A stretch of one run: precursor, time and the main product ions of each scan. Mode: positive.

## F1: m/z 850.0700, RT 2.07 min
#mass/charge | RA [%]
811.9314 | 5
809.9900 | 12
809.0208 | 16
808.1498 | 6
808.0511 | 36
807.9885 | 100
807.3414 | 19
797.0601 | 26
781.6365 | 23
759.6112 | 28
676.9639 | 16
675.9655 | 12
643.8337 | 17
626.8729 | 19
602.6884 | 22
591.2097 | 7
581.2888 | 27
563.9686 | 12
543.9606 | 22
523.9678 | 26
517.7216 | 21
471.9564 | 20
446.9363 | 28
431.9884 | 22
431.9553 | 18
337.9728 | 32
335.1849 | 21
328.9759 | 14
300.8993 | 12
280.2071 | 5
247.9289 | 26
246.1906 | 9
228.2567 | 26
212.9470 | 31
196.9525 | 22
187.9385 | 9

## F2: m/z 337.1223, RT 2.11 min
#mass/charge | RA [%]
335.2507 | 51
296.2013 | 73
293.1829 | 65
291.2109 | 25
278.9103 | 58
278.2098 | 71
240.1271 | 36
217.1356 | 100
185.1730 | 80
86.8852 | 64

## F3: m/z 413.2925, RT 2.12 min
#mass/charge | RA [%]
379.1920 | 57
352.1307 | 10
342.1766 | 100
305.2486 | 59
302.1359 | 56
301.1410 | 75
271.1487 | 22
228.0010 | 56
186.9582 | 16
147.1094 | 59

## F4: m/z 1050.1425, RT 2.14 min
#mass/charge | RA [%]
1020.0664 | 12
1005.9523 | 14
1002.5577 | 13
987.7433 | 4
980.5861 | 15
954.2563 | 14
947.9749 | 15
943.9664 | 16
922.0051 | 15
905.8239 | 12
903.9869 | 17
869.9210 | 11
790.0512 | 5
747.7842 | 8
746.7511 | 16
723.0427 | 13
685.7911 | 11
524.0138 | 6
492.9526 | 13
485.8901 | 7
415.0147 | 22
129.1378 | 4
129.0534 | 100

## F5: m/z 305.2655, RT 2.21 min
#mass/charge | RA [%]
275.1758 | 73
271.7747 | 67
245.9598 | 58
201.0492 | 75
197.1146 | 65
148.1269 | 60
140.1352 | 69
139.0401 | 100

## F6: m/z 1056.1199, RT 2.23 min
#mass/charge | RA [%]
1016.0492 | 7
1012.0904 | 31
1011.1667 | 17
1010.1044 | 8
1010.0412 | 11
1009.3459 | 31
1000.0214 | 10
996.9165 | 16
989.1818 | 21
960.9039 | 24
953.1754 | 7
946.0223 | 18
944.9993 | 28
944.0461 | 21
943.9944 | 100
940.7134 | 33
932.7385 | 47
903.7180 | 8
844.5075 | 36
811.9095 | 25
807.8962 | 36
791.9421 | 33
775.9311 | 5
758.5762 | 24
728.7125 | 26
714.9838 | 24
684.0837 | 29
682.6850 | 39
671.9076 | 21
622.9752 | 24
536.3842 | 5
533.1002 | 21
441.9760 | 26
140.0646 | 34
135.0538 | 35

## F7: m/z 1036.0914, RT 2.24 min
#mass/charge | RA [%]
991.0281 | 18
990.6149 | 31
946.0345 | 13
944.9742 | 53
944.4874 | 21
943.9863 | 100
940.8964 | 19
939.6339 | 36
902.2834 | 12
888.5583 | 33
883.5375 | 14
770.0084 | 25
743.7104 | 33
526.4937 | 32
494.9818 | 20
493.3282 | 30
440.9605 | 33
391.1212 | 36
383.0948 | 5
255.9416 | 14
115.0363 | 22
115.0213 | 21

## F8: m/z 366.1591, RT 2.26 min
#mass/charge | RA [%]
323.2253 | 100
319.1544 | 65
317.8977 | 35
306.2535 | 69
301.1476 | 35
286.1111 | 33
261.0773 | 10
233.1144 | 71
205.0083 | 79

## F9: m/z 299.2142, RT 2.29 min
#mass/charge | RA [%]
297.2507 | 37
281.0468 | 18
275.2647 | 31
258.2458 | 40
257.2456 | 100
255.9254 | 29
239.2340 | 31
214.9194 | 11
210.8998 | 34
191.1837 | 51

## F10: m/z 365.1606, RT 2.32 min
#mass/charge | RA [%]
363.3644 | 20
363.2166 | 88
363.1522 | 63
356.9361 | 45
344.2294 | 64
337.2132 | 61
306.2592 | 73
305.8573 | 50
279.8015 | 100
243.0923 | 29
241.8070 | 39
197.0729 | 50

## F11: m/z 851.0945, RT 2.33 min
#mass/charge | RA [%]
810.1766 | 31
809.9897 | 26
809.0264 | 29
807.9995 | 100
807.9078 | 36
802.0838 | 27
775.1836 | 50
759.8371 | 31
758.5492 | 27
731.4484 | 39
671.4130 | 22
666.2109 | 17
653.9123 | 24
587.9698 | 16
584.9545 | 34
583.9591 | 26
561.9731 | 30
534.7780 | 25
510.8120 | 22
453.1186 | 26
451.9592 | 32
451.8112 | 50
440.9816 | 31
432.9404 | 37
432.1006 | 36
412.9428 | 19
389.9854 | 35
359.9412 | 56
328.9728 | 41
319.9727 | 36
319.9301 | 20
302.8557 | 41
291.0992 | 37
288.0022 | 40
232.9209 | 31
194.0023 | 23

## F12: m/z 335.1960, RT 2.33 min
#mass/charge | RA [%]
333.1165 | 94
311.2063 | 90
311.1256 | 33
275.9454 | 100
268.2841 | 40
203.0880 | 73

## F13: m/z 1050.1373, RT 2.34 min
#mass/charge | RA [%]
1045.9835 | 37
1006.9655 | 30
1005.9621 | 18
952.5863 | 13
944.0660 | 40
943.9933 | 25
943.7666 | 23
903.7602 | 17
897.4866 | 22
894.6286 | 24
874.9976 | 17
867.6349 | 5
777.8052 | 40
730.7707 | 28
629.3962 | 15
611.8109 | 36
530.8249 | 36
443.9606 | 36
422.3816 | 14
400.9020 | 24
372.8821 | 35
333.7013 | 4
227.2634 | 8
226.9487 | 32
153.0057 | 31
150.9680 | 47
129.0514 | 100

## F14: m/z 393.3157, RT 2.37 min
#mass/charge | RA [%]
391.3136 | 25
391.2074 | 30
391.1681 | 51
389.8709 | 7
377.3929 | 49
355.1491 | 40
353.3447 | 56
350.8850 | 52
347.1801 | 51
331.2093 | 34
327.1710 | 38
314.1392 | 31
307.1245 | 26
199.9479 | 35
149.0223 | 100

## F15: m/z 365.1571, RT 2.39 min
#mass/charge | RA [%]
363.2578 | 56
363.1592 | 53
349.9727 | 51
327.1674 | 89
321.1190 | 84
316.8702 | 68
307.2290 | 51
301.1512 | 44
298.1179 | 32
293.1760 | 61
281.7175 | 100
268.9782 | 72
261.0581 | 39
225.0496 | 100
145.1042 | 53
128.8937 | 68
122.9988 | 56
107.8558 | 42
105.0668 | 58

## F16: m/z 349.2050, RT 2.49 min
#mass/charge | RA [%]
347.2794 | 60
347.2534 | 79
347.2238 | 47
337.3544 | 11
321.9885 | 94
321.9385 | 79
311.0577 | 77
305.3694 | 11
301.2264 | 57
290.9691 | 51
278.1592 | 83
258.1603 | 100
132.9856 | 70
94.0751 | 51

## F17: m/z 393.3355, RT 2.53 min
#mass/charge | RA [%]
391.0924 | 60
331.2230 | 100
331.1832 | 27
302.9204 | 22
167.0317 | 84
149.0818 | 98
149.0138 | 69
127.0820 | 11
102.9794 | 53

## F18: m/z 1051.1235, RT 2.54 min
#mass/charge | RA [%]
1014.0947 | 20
999.7798 | 26
978.8467 | 15
967.9000 | 36
963.7584 | 34
945.9955 | 43
943.9904 | 54
899.1770 | 9
892.5330 | 26
868.6932 | 42
855.9833 | 25
826.9733 | 38
813.7278 | 5
774.0077 | 24
762.5128 | 40
754.7498 | 25
754.0942 | 5
748.8380 | 20
674.6722 | 25
567.9283 | 23
565.1635 | 17
558.5487 | 17
539.5107 | 31
535.7474 | 35
480.8381 | 19
393.2867 | 35
384.7658 | 22
130.1589 | 33
130.0931 | 37
130.0545 | 39
129.0532 | 100

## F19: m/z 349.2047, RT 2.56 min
#mass/charge | RA [%]
331.2161 | 62
329.1812 | 86
327.1705 | 57
326.0526 | 95
307.2669 | 61
307.0055 | 66
304.1890 | 73
302.9622 | 62
279.1357 | 89
265.9169 | 100
262.9573 | 16
262.7412 | 54
251.1302 | 52
221.1544 | 95
213.9144 | 68
175.0301 | 59

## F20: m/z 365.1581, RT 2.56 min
#mass/charge | RA [%]
363.2649 | 34
363.1604 | 100
360.2459 | 34
330.1237 | 18
305.2411 | 19
301.1473 | 27
251.1523 | 14
236.1670 | 33
221.7908 | 17
219.0739 | 37
186.8219 | 27
143.1031 | 5
142.9081 | 18

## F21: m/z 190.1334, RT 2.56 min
#mass/charge | RA [%]
190.1296 | 100
173.9739 | 25
167.9715 | 27
152.9512 | 26
142.1601 | 37

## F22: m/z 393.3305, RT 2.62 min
#mass/charge | RA [%]
386.3081 | 90
338.2574 | 55
336.2739 | 57
335.2643 | 100
296.8684 | 100
283.1977 | 63
279.1454 | 63
250.0846 | 78
193.9932 | 33
192.9502 | 98
187.1481 | 90
157.0593 | 90
149.0211 | 35
113.1281 | 94

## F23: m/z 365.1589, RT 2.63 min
#mass/charge | RA [%]
363.2492 | 35
363.1575 | 52
361.8366 | 54
320.7404 | 100
309.1277 | 65
275.1584 | 35
267.1635 | 54
253.2146 | 63
191.1254 | 52
149.0235 | 70
102.1411 | 87

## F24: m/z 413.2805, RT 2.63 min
#mass/charge | RA [%]
371.1657 | 96
370.1127 | 64
362.9422 | 100
350.1988 | 51
299.1861 | 58
285.1927 | 31
257.9047 | 73
247.1396 | 93

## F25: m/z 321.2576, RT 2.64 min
#mass/charge | RA [%]
227.9827 | 52
97.9711 | 44
78.8763 | 100

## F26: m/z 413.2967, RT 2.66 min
#mass/charge | RA [%]
411.4225 | 74
410.1848 | 84
401.0016 | 10
395.1817 | 48
383.3930 | 50
379.7911 | 36
370.1507 | 88
364.8695 | 94
355.1854 | 64
336.2188 | 66
319.1677 | 84
243.0850 | 100
168.0459 | 82

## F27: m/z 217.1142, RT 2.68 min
#mass/charge | RA [%]
215.1233 | 100
215.0901 | 89
201.9891 | 37
198.0004 | 56
192.9973 | 45
192.9614 | 46
189.0633 | 36

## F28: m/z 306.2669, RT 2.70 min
#mass/charge | RA [%]
306.2673 | 73
290.1728 | 75
281.9076 | 93
262.8962 | 68
232.9154 | 11
213.0630 | 100
200.0603 | 95

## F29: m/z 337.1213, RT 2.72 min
#mass/charge | RA [%]
335.1776 | 66
335.1426 | 66
329.2393 | 72
320.1964 | 32
319.2859 | 68
303.2915 | 98
299.1971 | 82
275.2647 | 100
253.0031 | 76
249.7801 | 28
247.0620 | 62
242.7540 | 20
242.2677 | 20
233.2875 | 32
232.9504 | 64
228.1665 | 90
192.1116 | 86
161.1869 | 70
152.0674 | 66

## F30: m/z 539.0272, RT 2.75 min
#mass/charge | RA [%]
537.3884 | 37
523.8266 | 61
516.5455 | 51
516.4731 | 59
511.9087 | 34
510.0068 | 47
508.2610 | 49
507.4989 | 47
503.9786 | 40
499.0031 | 19
498.4914 | 100
490.8479 | 41
489.4932 | 74
480.4750 | 51
473.7600 | 42
451.3667 | 6
447.8955 | 31
441.8243 | 28
440.9182 | 53
436.0451 | 33
395.0169 | 29
393.3031 | 43
339.9797 | 41
321.9571 | 41
321.9250 | 52
314.0651 | 39
299.9270 | 13
247.9414 | 51
207.9982 | 39
168.0928 | 38

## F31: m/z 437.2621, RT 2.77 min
#mass/charge | RA [%]
435.2607 | 43
435.2109 | 39
396.9130 | 39
396.0773 | 27
395.1199 | 22
393.2993 | 48
372.9701 | 9
362.2767 | 49
359.3448 | 40
357.8720 | 57
353.1952 | 48
306.6994 | 48
293.9667 | 100
163.7960 | 73
127.1473 | 39
120.8662 | 9

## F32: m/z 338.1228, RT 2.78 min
#mass/charge | RA [%]
335.2579 | 49
332.7605 | 49
322.9824 | 65
311.1814 | 56
293.2067 | 53
293.1726 | 27
284.1365 | 100
281.2837 | 29
278.9866 | 57
276.1533 | 51
273.1733 | 44
204.1578 | 37
121.1024 | 16
79.8689 | 8

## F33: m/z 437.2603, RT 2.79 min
#mass/charge | RA [%]
435.1493 | 70
435.1078 | 49
417.1857 | 22
413.2098 | 51
407.7212 | 80
399.2391 | 58
396.1768 | 75
375.3599 | 81
370.2100 | 58
352.2021 | 76
325.2531 | 53
311.1994 | 73
309.2095 | 41
301.2139 | 61
294.2366 | 51
284.0464 | 80
267.0834 | 58
239.0744 | 100
205.9497 | 86
134.9984 | 29

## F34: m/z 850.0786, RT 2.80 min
#mass/charge | RA [%]
845.0920 | 6
810.5052 | 21
808.9922 | 19
808.1286 | 6
807.9977 | 100
807.5350 | 32
790.9858 | 14
750.5832 | 19
740.9634 | 21
698.3184 | 10
698.0924 | 17
695.5302 | 17
676.0081 | 19
675.9719 | 19
656.9788 | 21
655.9843 | 25
644.9457 | 3
626.0177 | 21
568.3901 | 21
563.9700 | 26
561.7046 | 28
543.9755 | 31
530.3807 | 4
451.9424 | 28
451.7987 | 19
390.9681 | 23
348.9843 | 40
342.9575 | 28
320.9592 | 10
308.9543 | 28
301.2139 | 17
256.9803 | 27
234.9711 | 16
149.9482 | 17
113.0123 | 29

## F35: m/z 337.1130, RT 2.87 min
#mass/charge | RA [%]
335.2171 | 100
335.1270 | 69
299.0909 | 78
268.0919 | 71
225.0528 | 90
215.0568 | 88
203.0652 | 73
138.0194 | 12

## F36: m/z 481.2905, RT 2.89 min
#mass/charge | RA [%]
437.8784 | 71
422.9081 | 39
410.8307 | 57
368.0956 | 47
356.2517 | 78
282.0712 | 100
202.9742 | 73
155.1063 | 75
147.0924 | 10
146.0641 | 76

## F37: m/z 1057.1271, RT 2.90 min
#mass/charge | RA [%]
1053.4309 | 39
1030.7076 | 33
1023.7971 | 34
965.4764 | 15
949.5355 | 20
945.0481 | 17
944.9806 | 27
943.9761 | 100
929.4836 | 45
910.4617 | 34
908.0146 | 47
889.6242 | 41
883.9853 | 32
878.6531 | 12
866.8949 | 19
853.8378 | 34
676.8858 | 6
671.7775 | 22
550.1802 | 5
510.0424 | 9
456.9489 | 44
420.8491 | 6
170.0583 | 5

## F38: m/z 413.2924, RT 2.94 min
#mass/charge | RA [%]
407.6689 | 43
396.4222 | 81
377.8534 | 65
349.0139 | 62
343.1747 | 84
301.2172 | 100
297.0375 | 62
295.8970 | 81

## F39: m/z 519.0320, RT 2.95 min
#mass/charge | RA [%]
507.9927 | 21
507.4639 | 16
503.3053 | 26
500.2132 | 25
498.9906 | 61
498.4829 | 100
489.4923 | 62
480.9966 | 41
480.4950 | 44
476.9525 | 26
456.0872 | 42
413.2541 | 35
386.9510 | 29
367.1583 | 38
337.2169 | 20
335.9980 | 28
270.9754 | 30

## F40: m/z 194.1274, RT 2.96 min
#mass/charge | RA [%]
177.0469 | 11
151.0976 | 34
150.8947 | 7
150.0164 | 72
135.0527 | 54
135.0354 | 100

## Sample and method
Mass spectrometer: maXis
Study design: Reference mass spectra of a commercial shaving cream extracted in 50:50 ethanol/water, with a solvent blank. The study is a personal care product library entry, with no comparative design.
This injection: method: maXis qTOF; run type: blank
Project: ref Personal care products Shaving Cream Avene
Keywords: Shaving cream
